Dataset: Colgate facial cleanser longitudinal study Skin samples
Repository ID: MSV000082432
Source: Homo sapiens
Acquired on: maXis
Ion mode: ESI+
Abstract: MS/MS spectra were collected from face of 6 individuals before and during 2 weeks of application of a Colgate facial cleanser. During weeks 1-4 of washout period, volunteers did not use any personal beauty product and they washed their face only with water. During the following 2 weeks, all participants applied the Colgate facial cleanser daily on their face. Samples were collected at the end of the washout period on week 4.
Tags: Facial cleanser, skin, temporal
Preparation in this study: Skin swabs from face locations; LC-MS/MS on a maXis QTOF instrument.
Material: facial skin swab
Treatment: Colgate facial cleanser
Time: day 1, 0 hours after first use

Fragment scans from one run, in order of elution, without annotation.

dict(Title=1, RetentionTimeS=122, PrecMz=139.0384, mz=np.array([121.031,139.037]), intensity=np.array([177,1000]))

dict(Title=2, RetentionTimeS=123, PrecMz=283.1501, mz=np.array([96.088,97.061,120.082,135.114,191.183,207.206,222.118,223.101,223.122,238.924,243.227,247.251,259.088,283.152]), intensity=np.array([234,159,162,203,170,165,175,236,154,175,152,152,257,1000]))

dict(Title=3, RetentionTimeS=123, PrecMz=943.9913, mz=np.array([291.091,303.089,386.074,435.123,480.124,501.160,563.120,565.049,625.215,626.234,643.178,678.966,778.204,943.996]), intensity=np.array([72,49,92,52,90,143,49,50,57,73,59,86,60,1000]))

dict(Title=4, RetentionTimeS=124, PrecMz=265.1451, mz=np.array([95.049,133.902,139.080,157.100,161.124,172.088,175.040,181.104,217.125,220.136,221.112,236.148,247.129,249.102]), intensity=np.array([278,273,313,324,375,364,398,460,778,614,404,284,1000,489]))

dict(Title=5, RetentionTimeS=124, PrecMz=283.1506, mz=np.array([131.069,133.079,167.144,193.130,225.222,237.073,238.065,241.010,243.235,253.088,261.112,267.103,281.127,283.148]), intensity=np.array([99,79,79,88,130,72,87,72,96,129,79,78,90,1000]))

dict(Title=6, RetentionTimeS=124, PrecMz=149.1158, mz=np.array([148.249,149.024,149.058]), intensity=np.array([36,158,1000]))

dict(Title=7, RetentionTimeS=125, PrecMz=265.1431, mz=np.array([107.092,111.045,115.075,120.081,138.051,165.090,178.139,196.084,203.105,217.115,243.911,247.126,261.069,265.143]), intensity=np.array([68,80,72,149,78,146,73,75,130,71,80,214,107,1000]))

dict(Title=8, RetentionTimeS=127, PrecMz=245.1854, mz=np.array([86.093,123.123,126.090,132.034,132.100,133.101,153.088,187.096,208.171,209.152,210.125,211.134,229.159,245.183]), intensity=np.array([182,182,277,440,166,179,179,173,173,121,215,182,205,1000]))

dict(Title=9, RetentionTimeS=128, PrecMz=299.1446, mz=np.array([110.972,133.090,161.053,185.082,194.057,252.131,254.175,257.242,263.078,276.077,281.135,282.142,291.038,297.029]), intensity=np.array([209,261,243,459,310,265,205,1000,220,194,190,243,258,261]))

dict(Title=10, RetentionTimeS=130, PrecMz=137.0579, mz=np.array([136.075,136.112,137.057]), intensity=np.array([154,64,1000]))

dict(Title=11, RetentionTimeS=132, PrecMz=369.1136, mz=np.array([101.059,135.079,153.059,153.085,183.059,239.109,257.089,278.070,281.169,310.156,335.144,367.169,367.238,367.282]), intensity=np.array([806,688,645,602,548,1000,774,806,742,527,850,892,602,946]))

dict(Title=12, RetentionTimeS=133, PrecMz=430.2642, mz=np.array([141.107,157.131,182.042,185.127,185.171,219.098,246.144,247.152,278.096,298.213,335.075,386.163,388.110,430.260]), intensity=np.array([205,571,171,324,182,179,1000,303,166,471,192,168,174,563]))

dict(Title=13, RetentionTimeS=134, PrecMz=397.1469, mz=np.array([167.071,186.080,197.153,207.072,214.098,234.080,236.094,242.060,251.121,279.095,352.189,378.169,395.166,397.144]), intensity=np.array([94,75,75,72,81,80,78,88,112,75,200,81,96,1000]))

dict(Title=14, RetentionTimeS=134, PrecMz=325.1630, mz=np.array([103.053,153.050,191.075,221.073,233.235,235.105,238.074,267.265,279.200,280.157,281.181,292.157,323.147,325.162]), intensity=np.array([235,238,192,200,246,258,327,223,258,204,285,227,516,1000]))

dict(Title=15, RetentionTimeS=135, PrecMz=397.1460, mz=np.array([185.049,185.078,188.152,189.123,220.096,234.086,235.095,257.132,337.107,338.106,345.135,359.167,395.124,397.146]), intensity=np.array([59,107,51,65,95,93,106,72,126,56,58,52,62,1000]))

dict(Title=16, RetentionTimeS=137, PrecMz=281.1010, mz=np.array([87.044,98.971,169.096,179.024,185.080,204.037,219.015,235.096,247.031,263.088,264.122,268.068,279.140,281.099]), intensity=np.array([206,288,234,224,198,216,234,365,203,440,190,486,247,1000]))

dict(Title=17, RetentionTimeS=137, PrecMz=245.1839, mz=np.array([86.094,96.084,115.090,132.095,133.104,169.124,188.930,205.081,211.018,211.129,212.124,225.052,243.225,245.181]), intensity=np.array([544,105,97,122,78,145,158,120,82,235,97,107,99,1000]))

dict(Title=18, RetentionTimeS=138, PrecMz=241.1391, mz=np.array([99.042,147.075,151.066,163.106,195.098,197.120,199.154,201.174,204.141,205.123,217.958,223.121,237.076,241.136]), intensity=np.array([133,182,112,224,238,133,217,171,245,157,297,175,115,1000]))

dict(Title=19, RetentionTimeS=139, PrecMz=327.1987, mz=np.array([89.057,118.087,134.089,137.095,142.047,149.095,167.026,209.069,248.060,265.048,288.024,309.139,325.159,327.196]), intensity=np.array([271,188,172,167,203,169,147,145,147,147,162,222,556,1000]))

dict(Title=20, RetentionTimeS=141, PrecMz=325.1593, mz=np.array([137.077,145.062,181.047,182.094,199.109,204.117,237.057,260.169,285.284,295.198,303.300,307.153,323.139,325.161]), intensity=np.array([113,89,99,106,85,88,95,128,105,139,105,141,302,1000]))

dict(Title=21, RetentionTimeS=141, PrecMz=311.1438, mz=np.array([99.041,125.097,211.168,212.170,217.106,227.112,235.071,237.085,270.098,272.273,273.040,293.187,294.182,309.125]), intensity=np.array([712,541,577,721,541,577,469,550,450,523,450,514,477,1000]))

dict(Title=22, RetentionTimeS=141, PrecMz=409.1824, mz=np.array([201.995,222.121,242.169,253.100,299.116,299.176,359.066,363.150,371.217,392.238,393.231,407.188,407.310,409.182]), intensity=np.array([57,41,60,73,56,44,67,44,71,71,51,89,42,1000]))

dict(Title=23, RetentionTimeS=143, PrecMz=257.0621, mz=np.array([103.073,107.082,143.110,149.132,163.078,164.153,177.161,180.109,183.100,230.962,240.091,240.155,255.222,257.060]), intensity=np.array([237,247,181,283,155,168,184,171,237,158,224,201,174,1000]))

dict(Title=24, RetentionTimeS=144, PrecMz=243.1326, mz=np.array([85.100,97.058,99.044,101.059,107.082,121.061,123.074,179.105,183.104,189.137,197.123,225.153,241.157,243.130]), intensity=np.array([192,200,341,314,133,227,184,192,220,322,608,192,294,1000]))

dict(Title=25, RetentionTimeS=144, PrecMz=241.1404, mz=np.array([95.085,130.057,132.102,153.131,179.071,187.150,193.080,205.076,207.140,209.079,219.036,223.130,235.148,241.141]), intensity=np.array([131,135,73,90,115,152,103,96,182,120,96,127,113,1000]))

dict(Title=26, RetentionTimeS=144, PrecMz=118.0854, mz=np.array([117.083,118.086,118.124]), intensity=np.array([145,1000,129]))

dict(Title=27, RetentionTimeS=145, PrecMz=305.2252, mz=np.array([120.081,129.102,133.116,158.987,165.088,168.066,188.065,219.101,251.165,286.112,287.135,288.135,303.206,305.224]), intensity=np.array([50,33,49,29,30,32,47,42,33,37,38,35,82,1000]))

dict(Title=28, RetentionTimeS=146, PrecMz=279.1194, mz=np.array([109.068,134.100,168.953,169.092,173.094,181.087,203.107,219.015,241.082,243.117,243.155,245.084,260.098,279.120]), intensity=np.array([96,99,124,167,90,116,81,88,113,221,100,94,103,1000]))

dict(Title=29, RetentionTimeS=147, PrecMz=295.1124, mz=np.array([115.040,117.046,133.056,139.031,151.041,165.123,169.052,235.134,255.079,259.084,261.071,277.105,277.151,279.090]), intensity=np.array([1000,694,703,496,523,577,558,523,532,631,496,667,532,694]))

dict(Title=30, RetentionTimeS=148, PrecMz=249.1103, mz=np.array([112.083,125.097,129.069,157.069,171.043,185.075,187.079,219.014,219.096,231.132,232.096,232.121,237.026,249.109]), intensity=np.array([94,86,94,66,78,76,70,94,92,100,67,72,72,1000]))

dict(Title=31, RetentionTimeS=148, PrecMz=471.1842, mz=np.array([161.085,177.056,187.040,192.076,201.132,243.086,281.111,312.078,349.057,407.133,453.222,468.216,469.234,471.187]), intensity=np.array([148,117,117,160,117,129,127,150,121,144,144,117,187,1000]))

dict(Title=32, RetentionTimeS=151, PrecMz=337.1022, mz=np.array([82.070,167.086,183.099,196.082,225.988,234.046,267.086,275.162,285.064,293.184,327.688,331.220,335.129,335.165]), intensity=np.array([960,653,720,720,560,933,1000,653,893,533,573,587,880,613]))

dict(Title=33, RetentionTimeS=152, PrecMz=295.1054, mz=np.array([115.045,133.048,134.054,137.085,139.049,145.048,161.098,195.111,235.183,241.076,259.077,275.126,277.119,293.135]), intensity=np.array([340,1000,247,228,270,205,208,244,214,216,332,228,306,419]))

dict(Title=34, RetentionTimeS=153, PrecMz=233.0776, mz=np.array([115.055,139.072,163.064,173.058,188.104,210.970,215.140,233.074]), intensity=np.array([71,86,79,410,81,163,87,1000]))

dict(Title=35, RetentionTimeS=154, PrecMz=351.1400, mz=np.array([102.055,123.047,130.072,143.100,145.102,240.071,250.137,253.115,258.043,285.149,293.190,328.157,347.187,349.161]), intensity=np.array([684,758,769,653,758,789,811,537,684,526,526,547,547,1000]))

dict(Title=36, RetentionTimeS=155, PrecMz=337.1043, mz=np.array([120.081,130.086,145.087,169.117,175.008,191.071,201.090,208.093,235.105,249.150,265.075,318.130,335.191,337.105]), intensity=np.array([42,50,38,40,44,41,45,53,63,41,40,40,41,1000]))

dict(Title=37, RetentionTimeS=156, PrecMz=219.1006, mz=np.array([131.047,159.082,165.134,174.075,175.054,181.010,184.097,189.092,191.104,201.093,203.142,210.105,213.979,219.097]), intensity=np.array([156,196,142,140,126,126,70,325,68,117,167,102,126,1000]))

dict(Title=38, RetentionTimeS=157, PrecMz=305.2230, mz=np.array([97.079,151.066,161.097,167.075,168.101,175.103,207.052,215.128,224.130,237.032,271.135,281.023,288.171,305.225]), intensity=np.array([52,65,61,73,71,57,51,93,92,62,63,51,52,1000]))

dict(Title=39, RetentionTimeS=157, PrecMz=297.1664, mz=np.array([91.056,97.067,103.076,145.062,163.151,171.137,177.168,233.183,238.157,255.161,257.238,279.134,295.152,297.167]), intensity=np.array([105,94,83,79,71,75,77,89,87,113,135,149,222,1000]))

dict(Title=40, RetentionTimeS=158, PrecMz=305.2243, mz=np.array([137.059,139.049,161.992,163.077,182.049,203.151,209.112,215.121,244.150,261.184,287.145,292.068,303.230,305.226]), intensity=np.array([75,50,62,53,49,76,66,94,47,55,89,46,67,1000]))

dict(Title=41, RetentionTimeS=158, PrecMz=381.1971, mz=np.array([149.107,166.104,183.136,193.088,197.078,207.100,210.124,215.024,223.059,275.090,287.114,326.038,379.181,381.200]), intensity=np.array([68,87,82,78,115,132,68,75,66,68,68,78,132,1000]))

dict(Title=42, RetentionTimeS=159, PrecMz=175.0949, mz=np.array([157.084,175.092]), intensity=np.array([582,1000]))

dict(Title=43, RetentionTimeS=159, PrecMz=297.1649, mz=np.array([83.085,99.081,141.088,176.155,190.082,211.072,241.085,257.241,273.057,277.118,279.139,295.121,295.153,297.168]), intensity=np.array([96,96,129,105,134,163,146,176,104,186,235,194,152,1000]))

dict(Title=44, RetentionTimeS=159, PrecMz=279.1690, mz=np.array([86.096,120.080,133.100,139.047,170.964,177.091,181.070,201.057,203.089,225.098,239.038,251.099,273.136,279.165]), intensity=np.array([206,608,186,197,194,158,208,189,178,219,158,194,219,1000]))

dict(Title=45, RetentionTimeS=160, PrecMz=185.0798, mz=np.array([96.052,125.060,129.076,140.049,153.052,154.063,156.115,157.074,159.973,167.105,170.056,171.058,174.969,185.077]), intensity=np.array([53,121,54,41,303,43,65,43,56,40,883,82,60,1000]))

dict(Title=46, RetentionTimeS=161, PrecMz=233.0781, mz=np.array([115.066,133.051,143.110,171.119,173.125,175.039,197.116,209.079,213.148,215.123,233.075]), intensity=np.array([109,179,315,183,169,137,172,116,100,144,1000]))

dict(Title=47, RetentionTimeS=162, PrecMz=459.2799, mz=np.array([87.045,121.023,135.089,145.051,160.080,169.091,175.096,177.110,211.074,245.049,302.066,415.247,440.171,442.191]), intensity=np.array([355,370,415,310,360,370,680,1000,350,315,315,400,315,310]))

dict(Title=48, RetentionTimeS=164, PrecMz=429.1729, mz=np.array([101.062,115.114,143.109,159.082,173.091,179.053,181.086,201.088,233.063,233.116,235.122,251.129,256.071,414.221]), intensity=np.array([129,122,116,113,121,285,124,114,113,525,167,1000,129,122]))

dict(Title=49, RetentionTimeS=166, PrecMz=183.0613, mz=np.array([123.080,137.095,138.062,141.954,155.072,156.128,159.966,160.971,165.127,177.986,183.061]), intensity=np.array([11,36,36,89,47,9,248,24,40,25,1000]))

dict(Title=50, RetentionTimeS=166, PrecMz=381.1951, mz=np.array([113.067,181.060,199.079,203.109,207.064,233.112,266.148,267.168,319.159,327.137,345.140,355.203,363.185,379.174]), intensity=np.array([286,293,359,630,315,344,381,333,326,296,1000,296,813,308]))

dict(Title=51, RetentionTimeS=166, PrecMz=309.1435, mz=np.array([99.079,109.100,115.074,139.051,181.089,185.152,219.015,246.180,251.234,262.221,292.184,293.163,307.156,309.144]), intensity=np.array([70,68,100,120,79,54,103,71,60,74,54,58,187,1000]))

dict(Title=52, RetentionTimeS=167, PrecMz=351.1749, mz=np.array([123.119,130.084,137.091,139.051,147.119,170.050,179.071,207.064,207.138,235.978,238.068,240.089,243.108,351.180]), intensity=np.array([224,196,187,211,193,287,184,208,187,202,317,199,272,1000]))

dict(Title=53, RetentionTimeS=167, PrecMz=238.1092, mz=np.array([120.079,123.113,128.061,129.070,139.076,146.046,166.083,191.110,192.097,218.119,219.100,220.103,225.169,238.108]), intensity=np.array([709,749,335,291,363,274,598,346,257,341,1000,760,296,492]))

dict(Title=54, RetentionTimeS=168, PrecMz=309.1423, mz=np.array([110.059,153.005,159.057,181.050,183.077,187.058,227.124,276.999,289.141,291.143,293.213,307.154,307.219,309.145]), intensity=np.array([76,67,52,142,59,78,55,49,51,152,65,367,74,1000]))

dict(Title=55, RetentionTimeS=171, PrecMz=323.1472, mz=np.array([130.121,179.103,181.045,197.016,205.087,218.145,219.103,220.032,241.121,275.132,305.133,321.130,321.159,323.148]), intensity=np.array([86,83,154,117,63,94,95,72,69,105,89,102,77,1000]))

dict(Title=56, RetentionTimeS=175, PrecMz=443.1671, mz=np.array([127.078,175.073,184.075,261.110,293.137,303.085,310.173,315.082,407.179,409.095,409.243,427.170,441.249,443.165]), intensity=np.array([52,69,46,80,245,95,63,54,66,49,56,47,47,1000]))

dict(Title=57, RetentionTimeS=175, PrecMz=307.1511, mz=np.array([85.026,127.079,133.099,163.059,167.079,183.102,201.128,205.068,235.130,289.199,291.161,291.193,305.135,307.151]), intensity=np.array([41,57,38,48,46,42,44,37,36,44,43,58,51,1000]))

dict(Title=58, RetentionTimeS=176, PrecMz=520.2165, mz=np.array([163.071,165.056,166.065,219.105,239.097,247.132,267.158,275.124,293.135,294.138,295.150,303.085,445.186,517.219]), intensity=np.array([262,317,252,242,215,377,238,708,1000,217,267,481,939,265]))

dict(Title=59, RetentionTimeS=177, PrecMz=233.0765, mz=np.array([101.062,130.080,177.090,190.134,205.119,210.965,215.091,224.057,225.039,228.980]), intensity=np.array([165,104,130,26,165,318,102,122,157,1000]))

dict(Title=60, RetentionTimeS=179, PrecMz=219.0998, mz=np.array([119.079,149.134,157.061,159.080,168.058,174.070,186.069,189.092,191.010,191.108,201.086,217.121,219.098]), intensity=np.array([59,61,69,143,66,59,17,197,60,62,61,69,1000]))

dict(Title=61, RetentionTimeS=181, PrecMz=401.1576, mz=np.array([150.097,167.067,195.061,217.086,218.087,220.087,292.100,330.109,351.123,356.116,369.139,383.146,399.184,401.153]), intensity=np.array([239,375,203,579,360,214,201,290,390,231,193,214,225,1000]))

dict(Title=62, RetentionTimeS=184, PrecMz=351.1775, mz=np.array([97.026,133.082,139.055,140.051,158.001,170.986,275.060,292.026,299.194,317.177,349.101,349.162,349.196,351.176]), intensity=np.array([108,111,102,116,117,103,131,105,102,177,222,325,331,1000]))

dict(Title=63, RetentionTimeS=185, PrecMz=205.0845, mz=np.array([91.052,111.040,117.069,120.082,145.055,171.107,173.059,174.062,188.071,189.115,190.063,191.070,205.084]), intensity=np.array([99,126,371,118,78,116,1000,175,151,322,257,124,1000]))

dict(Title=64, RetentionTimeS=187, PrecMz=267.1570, mz=np.array([137.064,145.053,173.098,187.072,203.073,206.085,209.116,218.089,219.084,233.077,249.114,249.149,263.082,267.155]), intensity=np.array([50,44,39,67,45,63,120,38,43,44,199,190,47,1000]))

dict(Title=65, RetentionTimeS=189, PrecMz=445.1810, mz=np.array([129.089,181.117,189.074,253.127,277.033,279.064,293.132,305.132,425.160,425.294,427.182,443.133,443.160,445.178]), intensity=np.array([235,281,255,248,239,442,423,229,232,226,223,252,323,1000]))

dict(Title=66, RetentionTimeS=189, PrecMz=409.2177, mz=np.array([153.095,178.121,191.074,216.149,225.137,235.012,249.151,255.173,281.151,293.092,319.204,391.210,407.187,409.222]), intensity=np.array([100,77,90,87,80,75,77,80,84,87,75,101,156,1000]))

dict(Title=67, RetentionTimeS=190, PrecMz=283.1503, mz=np.array([99.042,151.071,156.074,175.105,181.046,181.084,191.102,235.071,241.970,243.230,249.154,257.240,265.179,283.151]), intensity=np.array([399,198,247,226,240,205,265,261,198,194,269,261,198,1000]))

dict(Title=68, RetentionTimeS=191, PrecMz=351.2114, mz=np.array([99.047,169.120,175.110,185.122,189.127,203.117,216.056,271.210,276.174,293.163,335.144,349.158,349.190,351.211]), intensity=np.array([125,127,131,151,144,166,140,162,149,160,182,160,280,1000]))

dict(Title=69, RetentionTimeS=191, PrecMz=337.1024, mz=np.array([123.076,137.059,155.074,166.088,192.073,207.061,217.082,219.136,235.138,244.100,318.141,335.145,335.184,337.101]), intensity=np.array([67,75,69,81,76,67,70,95,74,68,72,83,375,1000]))

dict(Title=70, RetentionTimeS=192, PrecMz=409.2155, mz=np.array([97.098,163.108,211.127,213.151,233.110,234.119,317.035,389.203,391.211,393.223,407.110,407.168,407.205,409.220]), intensity=np.array([147,117,105,135,114,204,127,105,281,141,103,166,566,1000]))

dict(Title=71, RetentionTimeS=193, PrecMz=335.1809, mz=np.array([107.084,131.035,147.045,165.129,175.073,190.123,206.081,263.128,269.163,285.056,305.779,333.151,333.207,335.184]), intensity=np.array([63,63,57,73,61,60,74,55,72,59,67,60,71,1000]))

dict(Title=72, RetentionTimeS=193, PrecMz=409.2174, mz=np.array([90.060,146.057,167.088,168.042,221.082,227.136,235.140,249.114,289.169,305.081,368.107,392.217,407.197,409.221]), intensity=np.array([214,248,266,254,223,232,254,208,223,315,223,293,700,1000]))

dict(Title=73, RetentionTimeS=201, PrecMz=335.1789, mz=np.array([141.091,167.065,167.106,173.119,176.071,177.073,178.053,222.076,251.126,256.166,273.182,289.030,309.675,335.180]), intensity=np.array([71,109,76,124,86,67,67,100,84,90,72,82,74,1000]))

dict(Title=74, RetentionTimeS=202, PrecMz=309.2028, mz=np.array([85.068,107.085,175.130,177.035,189.131,209.157,273.193,275.076,275.197,291.148,293.168,293.210,307.115,307.165]), intensity=np.array([693,719,640,930,825,745,728,675,842,825,772,631,1000,1000]))

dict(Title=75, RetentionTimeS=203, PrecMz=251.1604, mz=np.array([110.103,157.093,162.086,175.120,183.988,189.121,191.144,201.116,205.078,234.162,251.160]), intensity=np.array([81,81,94,88,104,86,97,110,40,137,1000]))

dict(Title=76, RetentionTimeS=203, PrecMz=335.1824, mz=np.array([95.054,110.073,176.068,181.008,187.113,199.071,201.129,236.173,275.154,299.183,333.132,333.163,333.191,335.180]), intensity=np.array([93,69,133,78,68,83,73,96,73,116,93,214,141,1000]))

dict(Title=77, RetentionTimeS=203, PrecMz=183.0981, mz=np.array([97.048,113.056,125.055,141.954,143.083,156.135,159.976,161.105,164.074,166.154,179.107,183.096]), intensity=np.array([342,225,302,167,144,464,275,338,293,59,288,1000]))

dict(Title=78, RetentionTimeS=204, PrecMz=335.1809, mz=np.array([110.076,167.064,173.123,181.014,181.047,205.118,233.056,250.938,280.193,281.190,300.173,333.165,333.197,335.184]), intensity=np.array([55,52,49,52,105,52,53,45,45,59,48,181,94,1000]))

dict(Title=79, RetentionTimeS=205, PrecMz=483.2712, mz=np.array([89.059,97.043,99.041,110.073,185.077,253.084,285.163,291.039,329.092,438.295,463.303,465.233,481.196,481.238]), intensity=np.array([369,270,274,346,970,300,304,293,323,289,270,551,300,1000]))

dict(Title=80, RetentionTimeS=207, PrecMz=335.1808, mz=np.array([105.064,107.074,109.098,128.039,167.075,181.046,181.081,182.049,191.094,213.101,259.124,270.162,333.241,335.181]), intensity=np.array([45,45,65,58,77,174,67,49,78,49,47,52,52,1000]))

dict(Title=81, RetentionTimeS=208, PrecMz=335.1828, mz=np.array([116.070,133.065,135.078,135.115,157.135,168.068,181.051,248.108,264.094,286.139,315.157,316.166,333.168,335.180]), intensity=np.array([60,73,55,61,69,71,84,60,56,82,57,64,95,1000]))

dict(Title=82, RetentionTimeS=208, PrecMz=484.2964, mz=np.array([144.112,156.077,169.097,184.067,189.158,235.139,258.118,332.152,367.180,401.087,465.186,482.261,482.285,484.302]), intensity=np.array([111,132,105,119,107,107,104,153,136,104,102,188,155,1000]))

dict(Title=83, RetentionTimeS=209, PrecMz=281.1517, mz=np.array([99.040,107.045,107.087,112.083,133.061,139.079,147.081,153.083,161.096,178.943,185.098,187.113,207.133,262.139]), intensity=np.array([274,558,418,250,657,336,603,284,1000,257,253,746,264,322]))

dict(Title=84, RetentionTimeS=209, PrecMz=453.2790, mz=np.array([114.090,143.103,161.096,193.083,225.155,227.099,239.122,267.155,282.169,365.244,435.281,451.232,451.263,453.280]), intensity=np.array([61,69,62,73,125,96,61,81,62,68,66,355,269,1000]))

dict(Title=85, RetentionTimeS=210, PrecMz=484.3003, mz=np.array([133.063,143.108,147.080,182.057,299.203,311.228,332.144,437.285,438.300,449.290,468.230,481.239,482.235,484.300]), intensity=np.array([161,161,147,121,185,133,302,119,159,117,121,248,122,1000]))

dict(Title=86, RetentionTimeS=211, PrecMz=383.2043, mz=np.array([95.047,99.043,99.078,115.074,155.103,175.125,185.045,218.095,221.041,309.163,311.205,365.222,381.185,381.218]), intensity=np.array([493,465,472,585,620,479,542,535,528,521,514,571,1000,634]))

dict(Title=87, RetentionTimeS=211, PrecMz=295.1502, mz=np.array([109.068,137.131,139.079,166.076,167.113,171.095,181.048,183.105,211.137,237.091,276.163,278.101,293.214,295.153]), intensity=np.array([106,92,143,136,122,127,209,118,115,232,94,99,96,1000]))

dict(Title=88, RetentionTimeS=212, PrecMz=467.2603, mz=np.array([109.095,121.040,141.095,150.063,161.033,163.073,205.125,223.110,317.117,328.149,335.184,356.127,365.142,465.241]), intensity=np.array([195,237,216,273,219,231,204,216,189,198,189,207,195,1000]))

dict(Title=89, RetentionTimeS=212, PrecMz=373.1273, mz=np.array([97.098,133.085,151.076,165.092,172.074,194.127,225.047,226.060,234.059,235.083,296.092,307.194,329.114,371.104]), intensity=np.array([1000,551,551,744,581,644,558,581,535,806,574,651,543,512]))

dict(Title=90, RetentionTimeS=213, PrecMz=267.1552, mz=np.array([99.076,119.049,124.045,163.110,167.102,179.141,209.118,220.134,227.132,249.148,250.140,250.203,251.162,267.153]), intensity=np.array([113,79,129,118,89,106,130,92,68,75,112,78,71,1000]))

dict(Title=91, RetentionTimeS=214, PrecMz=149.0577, mz=np.array([105.034,149.058]), intensity=np.array([300,1000]))
